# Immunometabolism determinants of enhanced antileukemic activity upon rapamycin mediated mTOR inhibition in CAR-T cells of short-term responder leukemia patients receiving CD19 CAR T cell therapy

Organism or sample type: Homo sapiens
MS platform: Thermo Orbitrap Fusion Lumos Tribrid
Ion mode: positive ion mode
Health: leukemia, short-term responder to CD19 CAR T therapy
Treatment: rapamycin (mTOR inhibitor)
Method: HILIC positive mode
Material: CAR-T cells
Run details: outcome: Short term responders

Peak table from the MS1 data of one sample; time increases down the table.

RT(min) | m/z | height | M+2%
0.06 | 130.1590 | 1.1e6 | -
0.06 | 100.0756 | 8.8e5 | -
0.06 | 228.1960 | 6.2e5 | -
0.06 | 240.1094 | 4.7e5 | -
0.06 | 276.1959 | 4.5e5 | -
0.06 | 163.1329 | 4.0e5 | -
0.06 | 97.0648 | 3.8e5 | -
0.06 | 336.3262 | 2.9e5 | -
0.06 | 310.2355 | 2.6e5 | -
0.06 | 111.0804 | 2.5e5 | -
0.06 | 250.1782 | 2.5e5 | -
0.06 | 173.0785 | 2.4e5 | -
0.06 | 241.1019 | 2.1e5 | -
0.06 | 80.1310 | 2.0e5 | -
0.06 | 169.0859 | 1.9e5 | -
0.06 | 266.1729 | 1.9e5 | -
0.06 | 221.1172 | 1.9e5 | -
0.06 | 84.0444 | 1.8e5 | -
0.06 | 329.1573 | 1.8e5 | -
0.06 | 153.0635 | 1.8e5 | -
0.06 | 139.0754 | 1.7e5 | -
0.06 | 290.2147 | 1.7e5 | -
0.06 | 86.0601 | 1.7e5 | -
0.06 | 137.0961 | 1.6e5 | -
0.06 | 258.1100 | 1.6e5 | -
0.06 | 337.1045 | 1.5e5 | -
0.06 | 93.0699 | 1.4e5 | -
0.06 | 255.1222 | 1.3e5 | -
0.06 | 227.1279 | 1.3e5 | -
0.06 | 165.0910 | 1.2e5 | -
0.06 | 141.0659 | 1.1e5 | -
0.07 | 200.9967 | 1.1e6 | -
0.07 | 271.0144 | 9.5e5 | -
0.07 | 311.1855 | 5.3e5 | -
0.07 | 226.1803 | 4.0e5 | -
0.07 | 158.1539 | 2.3e5 | -
0.07 | 333.1673 | 2.0e5 | -
0.07 | 185.1148 | 1.7e5 | -
0.07 | 209.1537 | 1.7e5 | -
0.08 | 158.0125 | 3.8e5 | -
0.08 | 244.1908 | 3.0e5 | -
0.08 | 708.5106 | 2.4e5 | -
0.08 | 240.9673 | 2.1e5 | -
0.08 | 202.9942 | 1.6e5 | -
0.08 | 526.4310 | 1.4e5 | -
0.08 | 257.9939 | 1.3e5 | -
0.08 | 512.4152 | 1.1e5 | -
0.09 | 281.9939 | 9.6e5 | -
0.09 | 103.1310 | 7.0e5 | -
0.09 | 300.9887 | 5.8e5 | -
0.09 | 311.9682 | 5.4e5 | -
0.09 | 92.0369 | 4.8e5 | -
0.09 | 114.0913 | 3.5e5 | -
0.09 | 165.9829 | 3.4e5 | -
0.09 | 148.0604 | 2.5e5 | -
0.09 | 426.9532 | 2.2e5 | -
0.09 | 258.9780 | 2.1e5 | -
0.09 | 348.0702 | 1.6e5 | -
0.09 | 373.9628 | 1.5e5 | -
0.10 | 396.9789 | 2.5e5 | -
0.10 | 342.9989 | 1.8e5 | -
0.10 | 141.9834 | 1.3e5 | -
0.11 | 81.0447 | 5.9e5 | -
0.11 | 207.1240 | 4.4e5 | -
0.11 | 200.0230 | 2.2e5 | -
0.11 | 355.9522 | 2.0e5 | -
0.11 | 259.9620 | 1.3e5 | -
0.11 | 237.1120 | 1.2e5 | -
0.12 | 168.9825 | 3.0e5 | -
0.12 | 388.2542 | 1.4e5 | -
0.13 | 83.0604 | 1.5e6 | -
0.14 | 121.9662 | 1.0e6 | -
0.14 | 123.9643 | 4.5e5 | -
0.14 | 280.9538 | 1.5e5 | -
0.14 | 204.9947 | 1.3e5 | -
0.14 | 298.9267 | 1.2e5 | -
0.15 | 163.9684 | 1.2e5 | -
0.16 | 139.1230 | 5.4e5 | -
0.16 | 154.9774 | 1.6e5 | -
0.17 | 181.0285 | 1.4e6 | -
0.17 | 165.0509 | 4.1e5 | -
0.17 | 196.0039 | 1.6e5 | -
0.18 | 97.0396 | 2.2e5 | -
0.18 | 167.1067 | 1.1e5 | -
0.18 | 199.9991 | 1.1e5 | -
0.19 | 130.1590 | 1.1e6 | -
0.19 | 139.9879 | 4.3e5 | -
0.19 | 200.0045 | 1.7e5 | -
0.19 | 144.9886 | 1.6e5 | -
0.20 | 103.1310 | 7.9e5 | -
0.20 | 184.0733 | 1.2e5 | -
0.20 | 113.0709 | 1.2e5 | -
0.21 | 139.1230 | 5.8e5 | -
0.22 | 121.9662 | 1.4e6 | -
0.22 | 103.9554 | 1.2e6 | -
0.22 | 187.9569 | 2.0e5 | -
0.22 | 268.9984 | 1.3e5 | -
0.25 | 183.0616 | 2.1e5 | -
0.25 | 105.0699 | 1.2e5 | -
0.25 | 139.1230 | 6.6e5 | -
0.25 | 100.0757 | 6.5e5 | -
0.25 | 111.0553 | 1.5e5 | -
0.26 | 97.0760 | 4.0e5 | -
0.26 | 193.0064 | 1.7e5 | -
0.27 | 258.2065 | 1.4e5 | -
0.27 | 238.1438 | 1.4e5 | -
0.28 | 364.1421 | 1.3e5 | -
0.29 | 126.9720 | 1.6e5 | -
0.30 | 148.0968 | 5.8e5 | -
0.30 | 212.1645 | 1.4e5 | -
0.30 | 231.1241 | 1.3e5 | -
0.33 | 81.0447 | 7.6e5 | -
0.33 | 100.0757 | 6.4e5 | -
0.33 | 211.9972 | 1.2e5 | -
0.35 | 103.1310 | 8.4e5 | -
0.36 | 102.1309 | 1.3e5 | -
0.36 | 85.0760 | 1.3e5 | -
0.37 | 137.0710 | 1.5e5 | -
0.38 | 144.9754 | 2.5e5 | -
0.40 | 397.9629 | 2.2e5 | -
0.40 | 452.3945 | 1.2e5 | -
0.40 | 293.1748 | 1.1e5 | -
0.41 | 254.0241 | 1.9e5 | -
0.41 | 360.3624 | 1.2e5 | -
0.42 | 208.9986 | 2.6e5 | -
0.42 | 362.2173 | 1.2e5 | -
0.43 | 136.0618 | 1.2e6 | -
0.43 | 81.0447 | 6.9e5 | -
0.43 | 100.0757 | 6.4e5 | -
0.43 | 254.0179 | 3.3e5 | -
0.43 | 222.1490 | 1.6e5 | -
0.43 | 194.1176 | 1.5e5 | -
0.43 | 128.1070 | 1.4e5 | -
0.43 | 218.1540 | 1.4e5 | -
0.44 | 103.1311 | 8.9e5 | -
0.44 | 228.0198 | 6.4e5 | -
0.44 | 247.0939 | 4.1e5 | -
0.44 | 144.9900 | 3.3e5 | -
0.44 | 290.1602 | 1.9e5 | -
0.45 | 121.9662 | 1.4e6 | -
0.45 | 145.9792 | 4.4e5 | -
0.45 | 230.1400 | 3.4e5 | -
0.45 | 164.0069 | 1.6e5 | -
0.45 | 108.0808 | 1.3e5 | -
0.45 | 154.0863 | 1.2e5 | -
0.46 | 200.1281 | 1.5e5 | -
0.46 | 96.0444 | 1.2e5 | -
0.48 | 551.6317 | 1.6e5 | -
0.49 | 130.0863 | 2.3e5 | -
0.49 | 123.0553 | 1.5e5 | -
0.49 | 161.0961 | 1.2e5 | -
0.50 | 81.0447 | 6.8e5 | -
0.50 | 126.1107 | 2.7e5 | -
0.51 | 105.9535 | 6.8e5 | -
0.51 | 123.9644 | 6.8e5 | -
0.51 | 162.0087 | 3.9e5 | -
0.51 | 146.9734 | 1.4e5 | -
0.53 | 139.1229 | 6.7e5 | -
0.53 | 210.0091 | 4.9e5 | -
0.53 | 124.0757 | 1.9e5 | -
0.54 | 179.1068 | 1.3e5 | -
0.55 | 105.9535 | 5.6e5 | -
0.56 | 167.9986 | 1.2e5 | -
0.57 | 230.0041 | 2.1e5 | -
0.58 | 136.0618 | 1.2e6 | -
0.58 | 272.1503 | 1.9e5 | -
0.59 | 103.1310 | 8.9e5 | -
0.59 | 125.0903 | 1.8e5 | -
0.61 | 123.0998 | 4.0e5 | -
0.61 | 144.9888 | 3.9e5 | -
0.61 | 146.9870 | 1.9e5 | -
0.61 | 79.0416 | 1.5e5 | -
0.62 | 130.1590 | 1.3e6 | -
0.62 | 138.0914 | 5.2e5 | -
0.62 | 337.1427 | 1.5e5 | -
0.62 | 178.1227 | 1.4e5 | -
0.62 | 274.1650 | 1.2e5 | -
0.65 | 330.2639 | 2.1e5 | -
0.66 | 107.0604 | 1.2e5 | -
0.66 | 408.2228 | 1.2e5 | -
0.67 | 103.1312 | 8.9e5 | -
0.67 | 100.0757 | 7.1e5 | -
0.68 | 152.0473 | 1.2e5 | -
0.69 | 289.2569 | 4.5e5 | -
0.69 | 570.4569 | 1.3e5 | -
0.70 | 139.1230 | 7.1e5 | -
0.70 | 214.2529 | 1.6e5 | -
0.70 | 270.2428 | 1.3e5 | -
0.73 | 121.9661 | 1.2e6 | -
0.73 | 250.0253 | 6.3e5 | -
0.73 | 507.3003 | 1.2e5 | -
0.74 | 97.0760 | 4.5e5 | -
0.74 | 251.1853 | 2.0e5 | -
0.74 | 102.1314 | 2.2e5 | -
0.74 | 102.1319 | 1.5e5 | -
0.74 | 180.1020 | 1.3e5 | -
0.76 | 212.9914 | 1.5e5 | -
0.77 | 100.0757 | 6.9e5 | -
0.77 | 415.2116 | 3.0e5 | -
0.77 | 232.9982 | 2.5e5 | -
